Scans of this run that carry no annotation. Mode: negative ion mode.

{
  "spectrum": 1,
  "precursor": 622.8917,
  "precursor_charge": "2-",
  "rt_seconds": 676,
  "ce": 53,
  "mass_to_charge": [90.959, 90.993, 91.974, 102.623, 179.497, 183.770, 221.791, 308.297, 388.054, 910.647, 936.498, 1021.491],
  "abundance": [0.72, 0.69, 0.98, 0.71, 0.78, 0.84, 0.83, 0.76, 0.85, 0.86, 1.00, 0.98]
}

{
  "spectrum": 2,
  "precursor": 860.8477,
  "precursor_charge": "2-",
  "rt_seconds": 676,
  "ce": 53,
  "mass_to_charge": [180.974, 248.961, 316.947, 384.935, 452.922, 520.910, 588.898, 656.887, 724.874, 792.861, 860.850, 996.823, 1132.793, 1200.786],
  "abundance": [0.26, 0.21, 0.14, 0.10, 0.25, 0.20, 0.91, 0.45, 1.00, 0.33, 0.18, 0.10, 0.12, 0.10]
}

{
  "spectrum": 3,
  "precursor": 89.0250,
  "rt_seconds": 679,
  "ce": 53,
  "mass_to_charge": [71.014, 87.009, 89.025],
  "abundance": [0.03, 0.02, 1.00]
}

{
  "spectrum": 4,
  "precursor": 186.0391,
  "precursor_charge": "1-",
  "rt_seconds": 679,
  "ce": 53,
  "mass_to_charge": [72.009, 74.025, 118.052],
  "abundance": [0.32, 0.56, 1.00]
}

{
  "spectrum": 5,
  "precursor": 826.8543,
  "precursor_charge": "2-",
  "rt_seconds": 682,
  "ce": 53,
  "mass_to_charge": [180.975, 248.961, 316.948, 452.924, 520.910, 588.899, 724.873, 792.863, 860.851, 928.836, 996.823, 1064.813, 1132.806, 1200.788],
  "abundance": [0.45, 1.00, 0.57, 0.39, 0.48, 0.47, 0.39, 0.51, 0.44, 0.67, 0.63, 0.81, 0.70, 0.50]
}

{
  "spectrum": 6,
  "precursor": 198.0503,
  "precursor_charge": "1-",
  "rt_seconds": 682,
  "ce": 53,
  "mass_to_charge": [88.041, 130.064],
  "abundance": [1.00, 0.13]
}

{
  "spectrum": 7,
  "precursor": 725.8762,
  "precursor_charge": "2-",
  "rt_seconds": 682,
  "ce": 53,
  "mass_to_charge": [112.987, 113.990, 180.974, 248.960, 316.947, 452.924, 453.927, 520.911, 521.913, 588.897, 589.900, 657.889],
  "abundance": [1.00, 0.15, 0.07, 0.04, 0.06, 0.12, 0.13, 0.05, 0.09, 0.08, 0.28, 0.05]
}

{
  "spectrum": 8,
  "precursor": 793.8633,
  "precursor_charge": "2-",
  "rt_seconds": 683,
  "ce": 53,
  "mass_to_charge": [112.987, 113.990, 180.974, 248.961, 452.920, 453.926, 520.911, 521.912, 588.899, 589.901, 656.892, 657.887, 725.878, 793.869],
  "abundance": [1.00, 0.12, 0.07, 0.09, 0.06, 0.06, 0.10, 0.29, 0.11, 0.24, 0.11, 0.32, 0.12, 0.08]
}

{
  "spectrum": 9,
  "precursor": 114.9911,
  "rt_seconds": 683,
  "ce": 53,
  "mass_to_charge": [58.265, 91.977, 102.913],
  "abundance": [0.26, 1.00, 0.31]
}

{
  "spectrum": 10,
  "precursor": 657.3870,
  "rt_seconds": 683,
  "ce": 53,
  "mass_to_charge": [112.987, 248.962, 316.947, 384.936, 452.923, 520.911, 588.896],
  "abundance": [1.00, 0.06, 0.05, 0.31, 0.12, 0.17, 0.04]
}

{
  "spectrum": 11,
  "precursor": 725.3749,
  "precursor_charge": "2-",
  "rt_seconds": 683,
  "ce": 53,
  "mass_to_charge": [112.987, 180.974, 248.960, 316.948, 384.934, 452.923, 520.911, 588.898, 656.886],
  "abundance": [1.00, 0.06, 0.05, 0.08, 0.07, 0.29, 0.18, 0.35, 0.08]
}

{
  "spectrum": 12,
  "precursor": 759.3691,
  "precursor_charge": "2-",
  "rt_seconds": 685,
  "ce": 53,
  "mass_to_charge": [112.987, 180.974, 248.960, 316.950, 384.935, 452.925, 520.909, 588.901, 656.883, 724.873, 792.856, 860.849, 928.840, 996.821],
  "abundance": [1.00, 0.12, 0.18, 0.12, 0.08, 0.08, 0.10, 0.10, 0.10, 0.12, 0.11, 0.12, 0.12, 0.08]
}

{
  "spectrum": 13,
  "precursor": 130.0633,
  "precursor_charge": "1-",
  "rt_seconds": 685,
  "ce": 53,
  "mass_to_charge": [88.041],
  "abundance": [1.00]
}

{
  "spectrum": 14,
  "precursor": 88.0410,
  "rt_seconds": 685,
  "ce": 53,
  "mass_to_charge": [65.978, 86.196, 88.041],
  "abundance": [0.02, 0.02, 1.00]
}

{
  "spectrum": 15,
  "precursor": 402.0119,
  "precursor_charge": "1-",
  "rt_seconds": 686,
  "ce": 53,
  "mass_to_charge": [88.041, 91.974, 112.987, 130.063, 180.974, 198.051, 266.037, 334.025],
  "abundance": [1.00, 0.04, 0.14, 0.14, 0.06, 0.09, 0.06, 0.11]
}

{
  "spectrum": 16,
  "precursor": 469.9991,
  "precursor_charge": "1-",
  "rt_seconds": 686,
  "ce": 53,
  "mass_to_charge": [88.041, 112.987, 130.063, 198.050, 248.961, 334.025, 402.013],
  "abundance": [1.00, 0.22, 0.16, 0.06, 0.14, 0.18, 0.09]
}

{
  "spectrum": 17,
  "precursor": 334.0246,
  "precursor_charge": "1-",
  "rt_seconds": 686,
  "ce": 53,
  "mass_to_charge": [88.041, 112.053, 112.987, 130.064, 198.051],
  "abundance": [1.00, 0.04, 0.09, 0.09, 0.18]
}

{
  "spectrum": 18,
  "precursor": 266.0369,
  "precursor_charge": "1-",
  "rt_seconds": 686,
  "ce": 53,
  "mass_to_charge": [88.041, 91.972, 91.977, 118.094, 130.064, 198.051],
  "abundance": [1.00, 0.05, 0.08, 0.05, 0.12, 0.16]
}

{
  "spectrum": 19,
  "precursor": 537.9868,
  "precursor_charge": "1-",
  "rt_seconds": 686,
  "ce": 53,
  "mass_to_charge": [88.041, 112.053, 112.987, 130.064, 198.051, 248.961, 316.948, 402.012, 470.001],
  "abundance": [1.00, 0.06, 0.50, 0.19, 0.04, 0.07, 0.21, 0.23, 0.05]
}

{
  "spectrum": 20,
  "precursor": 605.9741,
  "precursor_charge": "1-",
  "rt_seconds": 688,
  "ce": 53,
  "mass_to_charge": [88.041, 112.987, 130.063, 163.896, 248.962, 384.936, 470.002],
  "abundance": [1.00, 0.43, 0.19, 0.06, 0.08, 0.13, 0.12]
}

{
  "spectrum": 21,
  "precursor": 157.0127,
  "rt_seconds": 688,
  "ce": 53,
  "mass_to_charge": [89.025],
  "abundance": [1.00]
}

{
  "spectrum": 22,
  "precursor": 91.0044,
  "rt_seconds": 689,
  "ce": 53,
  "mass_to_charge": [50.011, 51.558, 75.468],
  "abundance": [0.88, 0.93, 1.00]
}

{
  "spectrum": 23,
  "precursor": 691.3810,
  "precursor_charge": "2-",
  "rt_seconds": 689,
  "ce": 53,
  "mass_to_charge": [112.987, 180.974, 248.960, 316.948, 384.936, 452.923, 520.910, 588.901, 656.887, 699.071, 724.875, 792.858, 860.852, 968.180],
  "abundance": [1.00, 0.09, 0.10, 0.11, 0.04, 0.11, 0.09, 0.08, 0.06, 0.05, 0.12, 0.06, 0.05, 0.05]
}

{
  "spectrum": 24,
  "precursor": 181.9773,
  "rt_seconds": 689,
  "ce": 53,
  "mass_to_charge": [51.079, 91.072, 91.975, 155.151, 159.080],
  "abundance": [0.46, 0.46, 1.00, 0.51, 0.45]
}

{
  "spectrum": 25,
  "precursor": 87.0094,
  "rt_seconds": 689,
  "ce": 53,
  "mass_to_charge": [53.455, 81.331, 87.009],
  "abundance": [0.21, 0.26, 1.00]
}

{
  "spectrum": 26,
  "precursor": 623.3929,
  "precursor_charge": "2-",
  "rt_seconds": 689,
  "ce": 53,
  "mass_to_charge": [86.920, 91.976, 94.215, 99.361, 110.650, 112.987, 117.844, 188.774, 244.942, 270.399, 401.358],
  "abundance": [0.47, 1.00, 0.47, 0.51, 0.54, 0.66, 0.43, 0.49, 0.56, 0.58, 0.53]
}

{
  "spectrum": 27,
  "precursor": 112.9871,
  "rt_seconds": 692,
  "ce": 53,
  "mass_to_charge": [61.757, 84.991, 91.012, 91.975],
  "abundance": [0.22, 1.00, 0.24, 0.52]
}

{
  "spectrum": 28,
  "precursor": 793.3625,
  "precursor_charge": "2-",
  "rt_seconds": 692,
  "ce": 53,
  "mass_to_charge": [112.987, 180.974, 248.960, 316.948, 384.935, 452.922, 520.911, 588.898, 656.887, 724.875, 860.852, 928.835, 996.823, 1064.805],
  "abundance": [1.00, 0.11, 0.12, 0.07, 0.14, 0.14, 0.47, 0.29, 0.47, 0.14, 0.05, 0.06, 0.05, 0.04]
}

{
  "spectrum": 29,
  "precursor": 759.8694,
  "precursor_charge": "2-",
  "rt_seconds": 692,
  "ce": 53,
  "mass_to_charge": [112.987, 113.990, 180.974, 248.960, 341.854, 477.044, 520.905, 749.833, 749.986, 792.864, 794.869, 860.848, 933.880, 1509.212],
  "abundance": [1.00, 0.07, 0.11, 0.11, 0.06, 0.05, 0.06, 0.05, 0.06, 0.10, 0.06, 0.08, 0.06, 0.06]
}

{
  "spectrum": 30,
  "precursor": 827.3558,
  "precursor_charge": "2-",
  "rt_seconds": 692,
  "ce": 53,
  "mass_to_charge": [180.974, 248.961, 316.949, 384.935, 452.926, 520.912, 588.900, 792.867, 860.850, 928.841, 996.821, 1064.820, 1132.789, 1200.787],
  "abundance": [0.66, 1.00, 0.62, 0.56, 0.52, 0.52, 0.56, 0.76, 0.70, 0.81, 0.56, 0.56, 0.65, 0.45]
}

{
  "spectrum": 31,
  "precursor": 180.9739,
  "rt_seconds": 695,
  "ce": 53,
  "mass_to_charge": [54.492, 57.236, 68.096, 85.810, 92.587, 112.987],
  "abundance": [0.05, 0.05, 0.05, 0.05, 0.06, 1.00]
}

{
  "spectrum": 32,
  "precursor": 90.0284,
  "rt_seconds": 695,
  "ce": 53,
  "mass_to_charge": [60.970, 71.996, 79.104, 90.028],
  "abundance": [0.05, 0.06, 0.05, 1.00]
}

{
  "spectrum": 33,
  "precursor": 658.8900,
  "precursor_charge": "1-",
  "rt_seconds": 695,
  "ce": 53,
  "mass_to_charge": [91.972, 91.978, 112.987, 114.991, 128.131, 246.997, 335.048, 348.395, 380.898],
  "abundance": [0.31, 0.35, 1.00, 0.20, 0.15, 0.19, 0.16, 0.17, 0.17]
}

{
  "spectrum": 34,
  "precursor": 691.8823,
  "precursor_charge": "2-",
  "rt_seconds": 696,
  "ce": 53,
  "mass_to_charge": [100.716, 109.907, 112.987, 232.230, 236.312, 248.934, 253.006, 562.502, 644.345, 794.077, 798.152, 1015.864, 1085.765, 1139.713],
  "abundance": [0.16, 0.15, 1.00, 0.15, 0.17, 0.16, 0.17, 0.18, 0.17, 0.17, 0.16, 0.18, 0.17, 0.19]
}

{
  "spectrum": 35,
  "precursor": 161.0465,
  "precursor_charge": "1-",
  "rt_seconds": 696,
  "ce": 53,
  "mass_to_charge": [59.014, 73.030, 85.030, 87.868, 88.933, 91.971, 91.977, 98.024],
  "abundance": [0.40, 0.65, 0.61, 0.27, 0.28, 0.54, 1.00, 0.27]
}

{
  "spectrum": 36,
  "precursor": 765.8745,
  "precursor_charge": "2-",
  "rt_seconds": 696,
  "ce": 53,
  "mass_to_charge": [112.987, 123.063, 182.757, 367.620, 404.595, 427.121, 1205.816],
  "abundance": [1.00, 0.14, 0.15, 0.14, 0.14, 0.15, 0.16]
}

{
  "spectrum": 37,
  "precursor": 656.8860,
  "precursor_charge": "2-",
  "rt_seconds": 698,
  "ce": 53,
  "mass_to_charge": [112.987, 180.974, 316.948, 384.936, 452.923, 520.910, 588.898],
  "abundance": [1.00, 0.04, 0.06, 0.26, 0.16, 0.37, 0.10]
}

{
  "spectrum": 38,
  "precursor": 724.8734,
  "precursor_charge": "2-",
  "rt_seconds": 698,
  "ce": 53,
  "mass_to_charge": [112.987, 180.974, 248.960, 316.947, 384.935, 452.923, 520.910, 588.898, 656.887, 724.874],
  "abundance": [1.00, 0.06, 0.04, 0.08, 0.07, 0.30, 0.19, 0.44, 0.08, 0.04]
}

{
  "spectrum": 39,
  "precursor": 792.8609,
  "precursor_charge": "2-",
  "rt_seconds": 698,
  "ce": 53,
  "mass_to_charge": [112.987, 180.974, 248.961, 316.948, 384.935, 452.923, 520.910, 588.898, 656.886, 724.874, 792.860, 860.851, 928.834, 996.830],
  "abundance": [1.00, 0.11, 0.09, 0.08, 0.12, 0.12, 0.50, 0.33, 0.59, 0.17, 0.10, 0.05, 0.05, 0.05]
}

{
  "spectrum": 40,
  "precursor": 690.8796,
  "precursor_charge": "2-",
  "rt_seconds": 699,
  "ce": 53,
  "mass_to_charge": [112.987, 180.974, 248.961, 316.947, 384.935, 452.923, 520.910, 588.901, 656.884, 724.876, 763.189, 792.857, 860.848, 928.840],
  "abundance": [1.00, 0.12, 0.11, 0.11, 0.09, 0.11, 0.10, 0.11, 0.16, 0.08, 0.05, 0.09, 0.12, 0.07]
}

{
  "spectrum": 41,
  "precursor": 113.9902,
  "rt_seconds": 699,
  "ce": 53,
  "mass_to_charge": [50.556, 56.707, 91.972, 91.978, 97.318],
  "abundance": [0.36, 0.40, 1.00, 0.60, 0.49]
}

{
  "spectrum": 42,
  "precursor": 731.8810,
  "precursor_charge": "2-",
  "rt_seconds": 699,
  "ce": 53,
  "mass_to_charge": [103.641, 112.987, 116.229, 127.268, 275.493, 282.684, 390.465, 425.469],
  "abundance": [0.25, 1.00, 0.24, 0.27, 0.29, 0.30, 0.29, 0.34]
}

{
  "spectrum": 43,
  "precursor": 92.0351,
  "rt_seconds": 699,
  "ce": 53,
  "mass_to_charge": [51.217, 63.606, 70.047, 76.739, 79.754, 92.035],
  "abundance": [0.06, 0.07, 0.07, 0.08, 0.07, 1.00]
}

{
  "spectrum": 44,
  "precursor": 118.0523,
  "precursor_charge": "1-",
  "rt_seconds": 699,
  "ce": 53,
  "mass_to_charge": [72.009, 74.025, 78.068, 118.052],
  "abundance": [0.67, 1.00, 0.10, 0.49]
}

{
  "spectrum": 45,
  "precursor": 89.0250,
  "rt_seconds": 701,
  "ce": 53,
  "mass_to_charge": [71.010, 71.014, 72.993, 87.009, 89.025],
  "abundance": [0.01, 0.03, 0.01, 0.03, 1.00]
}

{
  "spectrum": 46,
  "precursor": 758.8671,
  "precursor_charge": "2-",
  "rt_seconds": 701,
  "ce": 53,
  "mass_to_charge": [112.987, 180.974, 248.961, 316.948, 384.934, 452.924, 520.909, 656.884, 724.874, 792.858, 860.853, 928.838, 996.822, 1064.810],
  "abundance": [1.00, 0.14, 0.12, 0.10, 0.07, 0.09, 0.07, 0.08, 0.07, 0.12, 0.14, 0.08, 0.08, 0.10]
}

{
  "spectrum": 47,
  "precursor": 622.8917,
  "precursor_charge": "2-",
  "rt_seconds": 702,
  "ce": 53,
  "mass_to_charge": [91.974, 93.664, 104.731, 112.915, 196.796, 221.113, 404.772, 1049.187],
  "abundance": [1.00, 0.46, 0.47, 0.50, 0.50, 0.48, 0.52, 0.72]
}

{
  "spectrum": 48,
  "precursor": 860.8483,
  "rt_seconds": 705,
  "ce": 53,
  "mass_to_charge": [84.991, 112.987, 520.911, 588.897, 656.890, 724.874],
  "abundance": [0.04, 1.00, 0.05, 0.11, 0.05, 0.05]
}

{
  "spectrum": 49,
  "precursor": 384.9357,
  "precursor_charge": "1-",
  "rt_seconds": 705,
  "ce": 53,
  "mass_to_charge": [51.744, 69.406, 104.528, 105.696, 108.452, 112.987, 122.277, 137.204, 146.524, 162.703, 175.395, 181.657, 220.665, 240.536],
  "abundance": [0.24, 0.26, 0.27, 0.35, 0.26, 1.00, 0.29, 0.28, 0.28, 0.29, 0.30, 0.35, 0.29, 0.32]
}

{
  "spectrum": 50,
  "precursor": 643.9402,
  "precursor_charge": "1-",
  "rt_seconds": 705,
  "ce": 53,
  "mass_to_charge": [91.973, 100.041, 112.987, 140.034, 168.029, 236.016, 371.991, 439.976, 507.967, 575.955],
  "abundance": [0.10, 0.68, 0.05, 0.04, 1.00, 0.49, 0.05, 0.06, 0.19, 0.06]
}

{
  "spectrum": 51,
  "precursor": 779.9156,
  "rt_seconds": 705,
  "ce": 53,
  "mass_to_charge": [72.009, 91.974, 100.041, 112.987, 140.034, 168.029, 236.016, 282.932, 349.700, 378.463, 507.964, 575.954, 643.944, 696.734],
  "abundance": [0.05, 0.11, 0.96, 0.08, 0.05, 1.00, 0.69, 0.06, 0.05, 0.05, 0.11, 0.07, 0.11, 0.05]
}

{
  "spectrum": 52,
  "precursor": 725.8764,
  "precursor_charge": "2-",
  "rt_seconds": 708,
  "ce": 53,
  "mass_to_charge": [108.472, 112.987, 113.990, 158.865, 160.436, 180.975, 236.015, 452.924, 453.927, 521.915, 588.900, 589.901, 657.887, 786.897],
  "abundance": [0.05, 1.00, 0.24, 0.05, 0.04, 0.08, 0.05, 0.07, 0.19, 0.08, 0.07, 0.28, 0.07, 0.05]
}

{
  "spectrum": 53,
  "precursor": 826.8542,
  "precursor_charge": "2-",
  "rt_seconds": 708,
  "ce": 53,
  "mass_to_charge": [180.974, 248.961, 316.947, 452.924, 520.914, 588.899, 724.874, 792.862, 860.852, 928.841, 996.826, 1064.813, 1132.792, 1200.790],
  "abundance": [0.80, 0.85, 0.84, 1.00, 0.66, 0.61, 0.63, 0.62, 0.56, 1.00, 0.74, 0.93, 0.55, 0.72]
}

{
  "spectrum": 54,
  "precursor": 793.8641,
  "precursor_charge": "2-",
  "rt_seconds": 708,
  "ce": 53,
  "mass_to_charge": [112.987, 113.990, 180.974, 248.961, 427.417, 520.912, 521.915, 526.268, 588.901, 589.902, 656.888, 657.892, 725.872, 793.866],
  "abundance": [1.00, 0.14, 0.10, 0.14, 0.08, 0.17, 0.32, 0.09, 0.13, 0.22, 0.11, 0.38, 0.20, 0.11]
}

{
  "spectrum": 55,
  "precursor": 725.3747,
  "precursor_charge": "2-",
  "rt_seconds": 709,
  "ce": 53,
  "mass_to_charge": [112.987, 180.973, 248.960, 316.947, 384.936, 452.923, 520.910, 588.898, 656.888],
  "abundance": [1.00, 0.07, 0.04, 0.08, 0.08, 0.30, 0.20, 0.40, 0.08]
}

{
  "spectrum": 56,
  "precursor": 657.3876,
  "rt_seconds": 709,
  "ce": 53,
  "mass_to_charge": [91.975, 112.987, 316.948, 384.935, 452.924, 520.911],
  "abundance": [0.05, 1.00, 0.06, 0.32, 0.11, 0.19]
}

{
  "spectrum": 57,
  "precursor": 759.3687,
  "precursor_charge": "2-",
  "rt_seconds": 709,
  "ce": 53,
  "mass_to_charge": [112.987, 180.974, 248.960, 316.947, 384.936, 452.923, 520.915, 588.900, 656.884, 724.878, 792.859, 860.845, 928.832, 1064.811],
  "abundance": [1.00, 0.15, 0.14, 0.13, 0.09, 0.09, 0.09, 0.07, 0.11, 0.09, 0.10, 0.07, 0.15, 0.08]
}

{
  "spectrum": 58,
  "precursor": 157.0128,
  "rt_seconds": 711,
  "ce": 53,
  "mass_to_charge": [89.025],
  "abundance": [1.00]
}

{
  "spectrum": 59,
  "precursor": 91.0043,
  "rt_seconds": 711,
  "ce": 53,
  "mass_to_charge": [54.452, 56.408, 72.079, 89.175],
  "abundance": [0.95, 0.81, 0.94, 1.00]
}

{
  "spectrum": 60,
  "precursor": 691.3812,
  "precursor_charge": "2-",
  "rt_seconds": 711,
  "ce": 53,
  "mass_to_charge": [112.987, 134.589, 154.020, 248.960, 349.078, 433.011, 724.890, 742.820, 814.499, 1046.915],
  "abundance": [1.00, 0.14, 0.16, 0.23, 0.18, 0.18, 0.18, 0.16, 0.16, 0.18]
}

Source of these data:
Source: Rattus norvegicus
Acquired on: Thermo Q Exactive Orbitrap
Preparation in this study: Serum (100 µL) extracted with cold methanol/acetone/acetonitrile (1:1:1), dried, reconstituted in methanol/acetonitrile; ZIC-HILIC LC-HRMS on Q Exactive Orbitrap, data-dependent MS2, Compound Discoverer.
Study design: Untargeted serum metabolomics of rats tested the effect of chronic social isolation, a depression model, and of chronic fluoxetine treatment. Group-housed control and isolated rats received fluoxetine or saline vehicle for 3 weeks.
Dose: 15 mg/kg/day
Treatment: fluoxetine
Material: serum
Time: 3 weeks treatment
Health: control (group housed)
Data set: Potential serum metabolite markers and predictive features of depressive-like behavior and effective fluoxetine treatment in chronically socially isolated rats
